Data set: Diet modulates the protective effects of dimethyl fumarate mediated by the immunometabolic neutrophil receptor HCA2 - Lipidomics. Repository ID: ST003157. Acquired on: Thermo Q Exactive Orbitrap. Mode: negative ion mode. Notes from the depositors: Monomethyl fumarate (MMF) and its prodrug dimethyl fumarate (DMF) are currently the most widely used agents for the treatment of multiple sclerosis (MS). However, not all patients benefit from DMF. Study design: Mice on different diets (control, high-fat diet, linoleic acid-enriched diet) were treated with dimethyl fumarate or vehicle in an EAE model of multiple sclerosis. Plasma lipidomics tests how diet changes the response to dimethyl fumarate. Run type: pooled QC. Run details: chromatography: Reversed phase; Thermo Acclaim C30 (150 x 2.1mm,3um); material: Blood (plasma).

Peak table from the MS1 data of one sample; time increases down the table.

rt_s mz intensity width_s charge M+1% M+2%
1007 876.681 2.1e5 17 1 65 -
1007 2150.288 2.0e5 10 1 127 83
1007 1257.587 2.0e5 21 1 69 52
1007 1325.575 2.0e5 17 1 61 51
1007 1148.628 2.0e5 17 1 57 -
1007 1485.596 1.9e5 19 1 68 -
1007 1393.562 1.7e5 21 1 77 45
1007 1080.643 1.7e5 17 1 68 -
1007 2218.276 1.7e5 13 1 84 70
1007 944.670 1.6e5 15 1 48 -
1007 1012.657 1.5e5 17 - - -
1007 1553.582 1.5e5 16 1 60 -
1007 1005.622 1.5e5 16 1 75 -
1007 1461.549 1.4e5 19 1 63 55
1007 746.616 1.2e5 10 - - -
1007 1420.581 1.1e5 15 1 56 -
1007 1352.591 1.0e5 21 1 76 -
1007 1529.538 1.0e5 21 - - -
1007 1209.584 9.7e4 11 - - -
1007 2286.263 9.1e4 13 1 114 71
1007 2140.258 9.0e4 10 - - -
1007 1193.612 9.0e4 16 1 63 -
1007 1073.609 9.0e4 16 - - -
1007 1488.566 8.6e4 23 1 69 -
1007 1937.305 8.4e4 10 - - -
1007 1277.573 8.2e4 15 - - -
1007 2029.332 7.5e4 8 - - -
1007 708.652 7.4e4 19 - - -
1007 1475.567 6.9e4 18 1 49 -
1007 2165.312 6.5e4 13 - - -
1007 2142.266 6.3e4 15 - - -
1007 2096.319 6.3e4 10 1 103 -
1007 2005.291 6.0e4 13 1 87 -
1007 1868.317 6.0e4 11 1 102 -
1007 2232.290 5.7e4 8 - - -
1007 1413.548 5.5e4 15 - - -
1007 1339.592 5.4e4 25 - - -
1007 903.720 4.7e4 13 - - -
1007 1499.608 4.4e4 18 - - -
1007 962.689 4.4e4 13 - - -
1007 1247.556 3.8e4 13 - - -
1009 682.637 2.0e5 12 - - -
1009 1607.556 1.9e5 21 1 60 38
1009 1141.599 1.2e5 13 - - -
1009 1284.602 1.2e5 16 1 68 -
1009 1189.767 1.1e5 18 1 62 -
1009 1675.544 1.1e5 23 1 69 -
1009 771.640 8.7e4 9 - - -
1009 832.610 7.9e4 71 1 59 -
1009 1465.555 7.6e4 10 - - -
1009 1407.581 7.1e4 16 - - -
1009 1689.559 7.1e4 18 1 57 -
1009 1107.870 5.2e4 8 - - -
1009 1599.529 4.5e4 20 - - -
1009 1072.606 4.5e4 15 - - -
1009 1611.541 4.4e4 25 - - -
1009 1434.595 4.2e4 24 - - -
1009 1342.564 4.0e4 11 - - -
1011 888.671 1.6e5 23 1 54 -
1011 728.642 8.7e4 9 - - -
1011 997.746 7.5e4 7 - - -
1011 1597.524 7.3e4 23 - - -
1011 1345.558 5.7e4 14 - - -
1011 1271.605 5.1e4 16 - - -
1011 779.579 4.9e4 12 - - -
1011 1543.551 4.5e4 20 - - -
1011 650.609 3.6e4 12 - - -
1011 1058.641 3.5e4 13 - - -
1012 1671.384 9.9e4 7 1 105 40
1012 1943.329 7.9e4 7 1 106 -
1012 1530.539 7.2e4 23 1 94 -
1012 2080.302 6.7e4 8 - - -
1012 1665.513 6.7e4 23 1 70 58
1012 1743.522 5.6e4 18 1 76 -
1012 1008.742 5.1e4 23 - - -
1012 1624.538 4.6e4 18 - - -
1014 992.665 5.2e5 8 1 64 21
1014 784.624 3.5e5 12 1 48 -
1014 870.705 1.9e5 8 1 47 -
1014 900.717 1.9e5 8 1 54 -
1014 1060.652 1.7e5 10 1 56 -
1014 1104.868 1.7e5 8 1 75 29
1014 938.631 1.2e5 8 1 57 62
1014 974.588 1.1e5 10 1 46 -
1014 972.590 1.0e5 8 1 51 -
1014 914.648 9.5e4 10 1 49 -
1014 1875.336 8.9e4 7 1 109 56
1014 1807.348 8.7e4 7 1 84 -
1014 1196.628 7.9e4 8 - - -
1014 1739.369 7.6e4 7 1 107 -
1014 970.669 7.3e4 8 1 73 -
1014 910.612 5.5e4 7 - - -
1014 982.636 5.3e4 11 - - -
1014 878.674 5.3e4 8 - - -
1014 988.588 4.3e4 7 - - -
1015 1128.641 8.6e4 10 - - -
1015 852.613 7.8e4 10 - - -
1015 888.716 6.8e4 10 1 67 -
1015 920.604 4.6e4 9 - - -
1015 1264.615 4.3e4 9 - - -
